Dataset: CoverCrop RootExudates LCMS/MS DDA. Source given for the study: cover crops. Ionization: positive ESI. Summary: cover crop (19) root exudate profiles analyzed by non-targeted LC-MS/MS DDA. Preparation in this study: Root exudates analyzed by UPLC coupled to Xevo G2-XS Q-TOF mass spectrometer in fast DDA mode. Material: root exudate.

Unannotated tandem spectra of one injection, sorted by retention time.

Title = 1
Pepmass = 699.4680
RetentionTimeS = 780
101.064/7
185.120/4
414.020/3
419.305/5
489.198/3
503.404/3
643.869/4
654.353/3
656.118/4
656.416/5
670.451/10
670.945/7
670.972/5
699.473/100

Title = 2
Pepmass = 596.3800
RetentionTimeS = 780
139.917/46
142.176/50
251.074/52
271.266/54
326.035/65
359.215/54
443.311/58
459.379/69
485.305/48
487.357/50
507.014/50
545.471/52
556.361/46
556.434/100

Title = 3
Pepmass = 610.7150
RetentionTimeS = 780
210.192/61
277.210/30
281.062/33
283.276/38
341.799/30
390.423/31
395.216/33
492.203/30
552.307/33
563.435/100
565.357/31
566.381/34
592.330/33
592.486/89

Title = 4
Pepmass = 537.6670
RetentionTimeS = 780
206.900/38
207.032/23
223.063/100
223.095/31
224.063/23
256.271/62
265.212/24
281.046/52
281.070/29
400.307/35
463.363/25
496.239/24
496.362/26
503.122/25

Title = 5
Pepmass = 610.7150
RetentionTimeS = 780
109.110/78
113.099/100
210.189/91
265.064/48
284.262/41
350.974/41
385.372/57
473.441/43
479.303/65
547.499/43
549.343/43
551.449/94
552.694/87
608.973/41

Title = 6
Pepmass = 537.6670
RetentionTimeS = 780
107.046/36
144.095/31
208.038/100
213.113/30
223.073/51
262.143/46
280.217/45
312.148/30
326.962/30
332.214/30
353.029/37
410.401/31
414.796/37
478.354/100

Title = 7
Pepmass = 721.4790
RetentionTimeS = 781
99.087/29
101.097/23
137.102/40
153.058/25
158.128/20
175.135/100
334.770/22
379.214/31
387.103/22
471.261/22
534.815/21
539.151/24
602.311/44
652.967/24

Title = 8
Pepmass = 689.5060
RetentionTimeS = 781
134.097/1
177.118/1
191.135/1
339.194/1
355.064/1
518.827/1
549.496/1
555.097/1
561.354/1
587.151/1
609.504/1
627.927/1
668.611/1
689.516/100

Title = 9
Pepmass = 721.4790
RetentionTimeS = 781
303.127/30
351.105/38
381.060/100
394.181/33
444.346/34
452.805/39
547.175/29
607.801/32
617.120/29
662.897/36
680.982/36
688.931/39
692.458/32
714.965/36

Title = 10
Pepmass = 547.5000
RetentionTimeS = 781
163.157/6
181.095/12
204.926/7
210.181/51
210.191/100
211.189/16
227.210/33
227.218/14
228.220/6
435.053/5
459.930/6
530.484/6
530.499/9
531.496/9

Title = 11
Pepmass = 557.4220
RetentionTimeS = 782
71.086/59
139.029/94
143.123/66
183.004/69
210.073/100
238.001/59
264.031/81
301.092/88
371.290/84
398.222/69
398.322/59
400.972/59
451.259/66
526.182/75

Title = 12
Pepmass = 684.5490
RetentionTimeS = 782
89.064/20
125.141/12
133.089/100
134.090/10
177.112/36
221.132/10
279.315/15
309.202/11
341.343/17
385.371/15
442.235/9
586.479/12
667.536/23
667.570/12

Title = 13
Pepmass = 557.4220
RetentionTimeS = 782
133.082/17
213.853/17
237.097/17
311.145/17
372.229/18
383.439/100
414.897/18
415.022/18
442.405/38
470.293/18
501.734/35
514.241/19
525.342/18
538.357/18

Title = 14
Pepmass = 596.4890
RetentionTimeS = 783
71.085/30
89.062/49
123.116/22
133.080/28
133.091/100
134.093/24
156.107/16
238.077/25
239.158/22
267.013/31
285.221/14
320.238/49
496.743/22
579.487/55

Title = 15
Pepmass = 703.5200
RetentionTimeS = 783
117.089/6
204.164/12
225.182/6
231.157/6
344.837/5
357.069/7
417.259/6
489.357/6
503.308/8
607.400/7
620.949/7
663.460/7
670.443/9
703.518/100

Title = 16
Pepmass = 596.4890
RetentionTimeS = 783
89.057/59
89.064/26
133.090/100
177.114/62
177.121/19
178.123/21
221.144/19
252.103/22
283.264/44
310.307/25
312.265/25
327.215/19
514.449/24
579.494/19

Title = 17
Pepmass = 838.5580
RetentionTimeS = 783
108.087/2
133.094/3
144.952/2
330.947/2
541.402/3
557.389/2
581.216/2
604.416/2
661.451/2
669.272/2
694.537/2
753.503/2
795.544/2
838.562/100

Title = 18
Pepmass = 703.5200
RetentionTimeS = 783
133.085/66
177.120/73
178.137/49
237.087/61
310.153/73
354.344/59
379.442/59
519.352/68
531.503/54
545.137/63
640.462/59
657.403/51
670.945/100
685.286/95

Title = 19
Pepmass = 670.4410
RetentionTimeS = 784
137.139/60
223.979/67
283.257/60
311.304/80
337.036/64
358.163/52
390.315/74
414.719/69
443.290/52
493.736/55
573.494/62
574.327/98
586.330/100
634.948/55

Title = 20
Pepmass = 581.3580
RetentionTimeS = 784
123.126/34
147.068/34
195.078/40
266.220/67
281.057/48
327.237/52
401.001/100
437.853/40
492.125/43
500.953/40
541.237/34
547.372/45
552.012/43
554.333/41

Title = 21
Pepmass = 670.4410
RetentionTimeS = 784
173.121/1
277.135/2
283.249/2
367.444/1
387.243/1
437.072/2
493.904/1
536.467/1
571.362/2
623.397/3
625.163/3
641.927/2
652.551/1
670.448/100

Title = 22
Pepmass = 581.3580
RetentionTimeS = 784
117.089/44
156.102/46
161.017/46
169.109/79
224.069/50
252.192/42
312.290/56
314.333/46
341.019/100
439.039/48
443.103/50
474.995/48
537.464/42
554.325/42

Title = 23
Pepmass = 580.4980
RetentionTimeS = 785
106.973/31
133.085/51
141.129/30
197.946/38
239.134/40
265.183/41
270.932/28
305.188/33
314.216/63
344.073/28
505.116/63
535.463/100
540.413/27
580.503/43

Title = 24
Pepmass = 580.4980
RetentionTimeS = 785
133.089/100
249.054/39
265.110/44
283.179/30
342.017/30
462.982/65
475.017/35
500.354/75
535.449/35
539.947/35
557.027/50
559.327/34
563.183/44
563.375/36

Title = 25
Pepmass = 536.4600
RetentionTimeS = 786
133.095/83
179.110/50
202.984/48
203.111/44
223.061/79
225.040/60
263.122/69
281.035/48
281.052/100
281.066/50
397.187/46
400.993/48
415.043/62
449.287/52

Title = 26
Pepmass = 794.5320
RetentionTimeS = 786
227.210/2
386.711/4
414.897/1
415.762/2
493.022/3
522.233/2
571.305/3
591.324/1
608.344/2
692.533/2
696.333/4
772.612/2
778.626/1
794.541/100

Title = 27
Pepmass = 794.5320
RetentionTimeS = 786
115.077/1
117.092/1
199.175/4
255.116/1
373.290/1
507.302/1
525.381/1
528.154/1
533.413/1
558.462/1
584.686/2
637.847/2
780.108/1
794.537/100

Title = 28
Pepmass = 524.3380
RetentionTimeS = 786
84.086/87
113.099/41
155.031/52
157.105/39
267.110/39
272.329/94
283.181/100
297.966/65
402.977/44
439.203/41
463.300/46
496.233/39
497.255/43
501.100/39

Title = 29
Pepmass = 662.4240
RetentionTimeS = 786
193.129/95
311.294/54
363.216/87
390.224/87
397.021/64
412.196/62
418.990/100
437.784/59
440.292/79
495.250/56
544.338/90
599.433/64
622.967/59
643.311/72

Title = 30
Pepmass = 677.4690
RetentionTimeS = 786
115.077/34
117.090/100
117.097/31
147.100/29
173.124/38
206.905/38
407.196/39
425.230/31
425.306/31
425.337/69
447.442/43
507.321/38
617.265/33
618.454/70

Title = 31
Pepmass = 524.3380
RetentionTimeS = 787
97.068/69
193.144/51
205.122/63
224.169/91
236.958/51
290.335/54
327.197/57
364.143/54
390.197/54
403.288/100
484.341/80
484.957/57

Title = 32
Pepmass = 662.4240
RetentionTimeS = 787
198.002/45
219.156/41
297.180/43
353.096/61
380.329/43
495.731/41
551.328/82
551.348/100
588.420/55
604.307/41
607.397/47
613.443/65
634.389/82
646.428/80

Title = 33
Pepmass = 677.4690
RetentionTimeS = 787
115.074/30
117.087/100
157.126/26
214.133/42
263.191/38
282.967/40
399.339/37
477.314/29
531.871/29
593.284/32
593.384/24
633.374/39
661.471/24
666.839/30

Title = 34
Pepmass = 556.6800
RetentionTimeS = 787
133.096/100
177.114/48
243.101/33
262.131/35
358.124/32
371.226/65
402.229/40
407.278/92
434.953/40
453.345/42
455.135/63
515.375/77
516.234/47
538.521/48

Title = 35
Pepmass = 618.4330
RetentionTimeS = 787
117.072/37
237.113/51
278.161/41
278.173/100
280.199/51
538.439/49
582.583/41
618.434/73

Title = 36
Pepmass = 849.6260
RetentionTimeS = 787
177.023/7
191.094/5
229.110/5
231.140/5
273.188/6
299.710/11
331.207/5
350.266/6
437.260/7
562.248/6
766.457/5
786.992/5
822.529/9
849.636/100

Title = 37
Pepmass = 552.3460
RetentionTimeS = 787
71.091/65
174.025/51
269.048/57
320.234/70
337.197/54
353.283/59
384.142/100
394.292/65
505.339/89
511.288/70
514.449/65
525.739/70
536.465/70
540.502/84

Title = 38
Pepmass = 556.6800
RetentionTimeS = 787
133.086/100
179.139/42
202.078/70
290.257/93
344.127/56
359.370/47
389.232/44
457.206/58
485.172/70
494.348/58
499.227/42
513.272/54
516.221/44
546.938/42

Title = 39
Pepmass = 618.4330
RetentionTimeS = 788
233.169/69
266.205/69
288.940/77
321.185/81
323.141/100
435.125/92
525.607/73
559.298/81
559.322/88
563.926/69

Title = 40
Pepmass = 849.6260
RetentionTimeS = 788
223.887/5
313.196/4
327.089/6
377.221/13
407.300/5
484.338/20
563.482/7
621.415/5
674.334/9
816.557/4
817.022/5
821.618/4
849.626/100

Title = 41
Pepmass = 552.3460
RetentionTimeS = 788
179.144/48
281.168/48
296.049/94
307.262/50
327.338/54
383.170/50
385.162/42
385.191/64
414.167/52
466.241/52
473.222/66
478.253/60
494.367/100
514.222/56

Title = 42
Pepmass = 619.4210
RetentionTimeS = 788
235.125/40
317.296/100
416.087/26
420.240/25
421.143/27
489.300/49
505.438/26
535.293/25
602.410/25

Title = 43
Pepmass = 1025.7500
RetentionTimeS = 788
323.154/33
372.148/64
429.091/34
495.013/100
698.906/36
788.025/33
867.586/38
985.035/31
1007.327/34

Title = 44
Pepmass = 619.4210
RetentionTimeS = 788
132.040/15
133.085/10
190.050/9
260.098/9
277.139/9
279.077/11
281.145/13
355.226/9
412.444/18
505.596/9
558.224/22
562.532/16
601.374/11
619.416/100

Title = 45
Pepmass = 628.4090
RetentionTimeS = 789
259.113/50
288.170/37
298.089/52
311.059/69
311.189/35
417.218/37
444.306/38
469.780/35
483.460/69
582.255/37
587.325/38
599.395/100
605.735/73
628.411/63

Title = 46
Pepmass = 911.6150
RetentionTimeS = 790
101.100/7
117.087/4
213.109/4
241.032/3
273.772/5
424.084/4
463.267/4
546.852/5
660.484/4
691.576/5
772.423/8
903.117/5
911.611/100

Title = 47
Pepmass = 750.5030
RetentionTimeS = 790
117.099/55
204.141/55
387.251/55
502.105/55
665.390/61
685.463/100
689.299/61
696.717/70
699.478/64

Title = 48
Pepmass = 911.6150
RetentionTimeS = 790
175.119/7
284.176/5
381.353/6
589.361/9
600.486/11
607.060/6
611.559/7
699.609/5
725.302/13
727.558/5
783.306/9
827.718/5
876.480/6
911.606/100

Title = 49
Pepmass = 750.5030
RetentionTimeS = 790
107.972/5
131.089/5
233.172/4
288.176/4
291.220/3
369.378/6
408.239/3
441.238/6
462.759/4
490.449/5
527.342/4
569.629/3
717.019/3
750.512/100

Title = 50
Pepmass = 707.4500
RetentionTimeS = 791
233.187/68
262.199/73
289.158/46
291.230/37
349.262/46
407.299/37
425.315/75
559.301/55
579.274/73
644.492/46
651.156/46
661.412/41
663.445/70
702.552/100

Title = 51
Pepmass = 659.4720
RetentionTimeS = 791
81.037/58
118.087/38
133.084/100
177.114/27
177.141/25
275.176/30
276.226/27
371.242/47
443.311/33
485.293/26
592.139/38
601.321/32
619.657/27
659.464/79

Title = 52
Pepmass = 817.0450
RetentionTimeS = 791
116.077/4
117.049/3
145.110/4
171.787/4
175.137/4
233.183/4
298.735/4
327.732/4
441.240/9
465.290/4
481.347/5
566.111/4
639.348/7
817.050/100

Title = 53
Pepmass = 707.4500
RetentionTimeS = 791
117.089/69
166.138/100
175.133/76
233.170/43
360.080/64
361.219/74
374.112/98
445.294/43
448.009/48
505.573/81
523.393/59
607.377/50
667.223/48
669.786/64

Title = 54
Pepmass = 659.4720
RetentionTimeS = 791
89.057/50
244.183/100
265.257/32
276.158/35
374.254/32
439.234/40
450.304/32
459.292/33
492.236/33
492.295/45
504.402/53
561.466/38
583.466/50
659.469/63

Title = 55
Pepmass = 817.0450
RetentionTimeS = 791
108.087/8
155.088/7
269.710/14
351.266/6
394.789/23
579.323/10
600.209/7
692.330/6
714.025/19
731.336/6
732.468/6
734.934/8
789.009/7
817.045/100

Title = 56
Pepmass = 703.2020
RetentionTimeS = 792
224.070/28
281.055/35
341.014/51
342.024/36
355.074/100
356.068/57
356.082/27
357.068/44
371.104/65
372.100/85
373.110/31
430.086/38
431.087/33
446.117/36

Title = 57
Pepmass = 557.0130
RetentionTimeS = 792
89.061/100
135.118/76
179.182/61
188.034/70
221.141/61
278.170/64
538.428/64
540.441/67
540.507/55

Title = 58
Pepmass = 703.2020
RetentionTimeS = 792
223.060/29
223.070/24
281.055/64
282.052/22
341.017/42
355.069/100
356.067/75
357.071/49
371.101/99
372.105/84
373.102/40
429.089/42
430.090/64
431.086/46

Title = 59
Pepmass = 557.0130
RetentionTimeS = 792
133.088/20
177.117/24
229.044/15
241.117/18
280.106/14
318.201/14
365.206/17
391.106/19
439.386/24
453.262/26
472.361/16
512.406/16
557.012/100

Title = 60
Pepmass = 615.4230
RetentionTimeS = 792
107.082/16
125.020/24
181.001/18
181.086/20
217.097/20
231.166/27
315.174/27
357.205/21
388.240/31
393.996/16
415.234/18
491.819/48
569.336/29
615.419/100

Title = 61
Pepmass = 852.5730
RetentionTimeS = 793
59.052/16
249.167/10
297.003/8
369.361/8
384.197/9
391.249/8
560.055/9
611.365/13
615.735/8
726.918/9
776.519/15
824.037/9
830.514/18
852.563/100

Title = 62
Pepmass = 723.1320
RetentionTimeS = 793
117.083/12
118.089/9
203.035/12
233.199/9
238.183/9
303.078/9
321.301/12
451.352/10
455.372/8
516.215/10
524.367/12
599.986/10
601.945/11
723.130/100

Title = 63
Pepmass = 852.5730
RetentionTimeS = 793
211.149/5
235.135/4
261.848/16
537.929/9
587.238/5
589.139/9
625.291/6
708.178/5
716.148/4
737.800/5
799.487/5
841.583/8
852.567/100

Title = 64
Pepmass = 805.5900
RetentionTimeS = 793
177.119/54
206.143/85
223.146/40
250.181/65
387.144/71
397.267/52
405.258/62
621.406/37
663.453/42
666.500/37
685.409/44
739.914/100
765.705/40
795.547/54

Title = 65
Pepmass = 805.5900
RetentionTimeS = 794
157.084/43
167.065/62
383.268/52
386.178/48
415.222/43
441.227/69
533.136/48
566.370/45
604.473/86
621.433/43
658.500/50
681.740/100
719.444/43
772.519/67

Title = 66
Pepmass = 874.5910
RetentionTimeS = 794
102.071/6
203.107/5
220.898/6
386.198/5
441.293/5
503.178/7
601.427/12
723.063/5
756.426/5
775.330/8
807.563/9
829.077/14
834.036/7
874.583/100

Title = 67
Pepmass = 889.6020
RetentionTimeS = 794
218.123/4
276.229/8
328.824/3
393.098/3
583.395/6
632.217/3
730.153/3
837.536/5
844.594/6
889.603/100

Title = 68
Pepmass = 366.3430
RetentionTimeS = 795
284.295/100
285.297/15
285.307/6

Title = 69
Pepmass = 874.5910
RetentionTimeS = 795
115.072/3
305.162/5
421.337/5
441.315/4
443.979/3
700.450/4
706.414/3
706.450/3
874.594/100

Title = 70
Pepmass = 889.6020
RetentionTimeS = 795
87.039/4
175.130/4
394.148/4
394.398/4
494.249/6
591.537/4
602.667/5
605.438/12
648.029/6
794.549/10
805.602/5
821.591/9
853.598/6
889.599/100

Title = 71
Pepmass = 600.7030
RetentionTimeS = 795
133.094/29
221.155/28
264.196/25
317.229/28
335.352/22
391.253/20
415.251/100
463.138/21
467.085/33

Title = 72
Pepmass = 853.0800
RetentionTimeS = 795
281.049/2
311.200/1
356.066/1
362.936/1
371.067/1
390.255/1
445.112/2
457.358/1
483.428/1
600.397/3
790.315/1
824.048/2
824.529/1
853.082/100

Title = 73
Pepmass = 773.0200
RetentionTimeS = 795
117.093/2
207.124/2
277.202/2
355.126/2
436.203/2
495.432/2
601.069/2
632.374/2
679.484/4
696.937/3
766.011/2
773.021/100

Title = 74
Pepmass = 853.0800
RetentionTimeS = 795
224.071/2
227.197/1
230.759/1
356.267/2
371.116/2
372.113/1
430.084/2
431.098/1
437.281/1
441.303/3
445.114/1
644.508/2
808.489/2
853.078/100

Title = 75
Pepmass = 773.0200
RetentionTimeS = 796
117.086/8
293.205/4
389.028/4
426.764/5
542.328/4
575.384/4
601.066/4
602.040/3
658.379/3
692.551/4
701.468/3
718.397/3
770.156/4
773.025/100

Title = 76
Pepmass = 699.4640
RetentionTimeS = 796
115.080/1
271.242/1
297.201/1
303.149/1
311.255/1
433.854/2
471.286/1
571.421/2
654.427/1
664.571/1
682.304/1
686.364/2
699.470/100

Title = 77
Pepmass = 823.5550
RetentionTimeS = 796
175.130/2
540.903/2
599.566/2
664.813/2
753.930/2
793.505/2
823.556/100

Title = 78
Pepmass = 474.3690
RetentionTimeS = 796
165.069/88
168.060/36
251.151/47
263.272/36
368.961/39
374.289/100
376.195/58
414.273/36
427.235/39
430.251/56
433.318/36
436.260/71
439.283/41
465.396/37

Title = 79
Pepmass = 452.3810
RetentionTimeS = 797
89.059/5
100.074/6
100.080/9
110.061/5
111.042/10
111.048/6
128.066/6
128.073/22
129.073/4
133.098/5
182.159/13
210.150/100
211.158/5
225.999/4

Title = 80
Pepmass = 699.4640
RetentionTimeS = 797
101.063/1
154.835/1
233.176/3
282.245/1
441.329/1
463.926/1
533.441/1
573.892/1
576.950/1
584.893/1
593.395/2
659.503/1
681.658/2
699.471/100

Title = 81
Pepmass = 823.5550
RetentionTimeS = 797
117.092/4
142.098/3
233.180/3
248.191/3
399.214/3
678.522/3
706.465/3
719.177/3
742.215/3
760.125/3
807.608/3
808.118/3
809.314/4
823.553/100

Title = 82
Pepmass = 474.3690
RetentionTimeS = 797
149.135/100
219.989/50
266.893/50
313.205/58
407.217/50
429.259/64
429.286/64
433.318/58
433.339/83
456.338/56
457.260/56

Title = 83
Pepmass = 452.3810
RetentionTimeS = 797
89.068/5
100.112/11
110.068/3
111.042/12
128.071/18
128.078/9
133.084/5
158.129/5
182.152/12
210.152/100
211.146/6
211.158/13
265.107/3
399.326/6

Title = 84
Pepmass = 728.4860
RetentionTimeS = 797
117.089/1
728.495/100

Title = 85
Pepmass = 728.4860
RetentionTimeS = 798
727.986/1
728.007/1
728.495/100
728.546/1
728.766/1

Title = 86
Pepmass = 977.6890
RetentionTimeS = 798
459.048/1
466.258/1
576.707/1
594.017/1
654.233/1
699.319/1
763.287/1
842.963/1
857.421/1
866.518/1
888.714/1
917.260/1
931.674/1
977.674/100

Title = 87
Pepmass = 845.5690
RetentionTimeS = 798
117.095/2
160.079/2
175.133/2
213.165/2
233.177/2
297.244/3
441.309/4
550.446/2
669.454/5
757.532/2
803.455/3
804.292/2
845.566/100

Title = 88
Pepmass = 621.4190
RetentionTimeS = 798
168.078/4
176.136/3
210.147/2
337.296/4
349.234/2
365.186/3
411.340/2
451.374/4
504.365/2
510.306/2
525.427/2
593.391/2
605.300/2
621.423/100

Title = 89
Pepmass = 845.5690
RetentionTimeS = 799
159.137/4
234.179/4
270.224/6
429.339/6
539.411/3
600.368/3
635.450/3
680.675/4
687.469/3
723.907/3
755.371/3
782.207/4
790.592/3
845.565/100

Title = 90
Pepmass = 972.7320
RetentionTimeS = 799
227.201/100
227.210/71
228.201/6
315.252/5
404.305/5
447.326/9
512.350/5
667.493/12
729.485/5
926.597/8

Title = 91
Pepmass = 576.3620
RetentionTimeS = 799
142.132/48
147.113/50
238.154/54
285.238/36
326.302/58
335.219/100
417.334/66
549.273/40
559.479/44
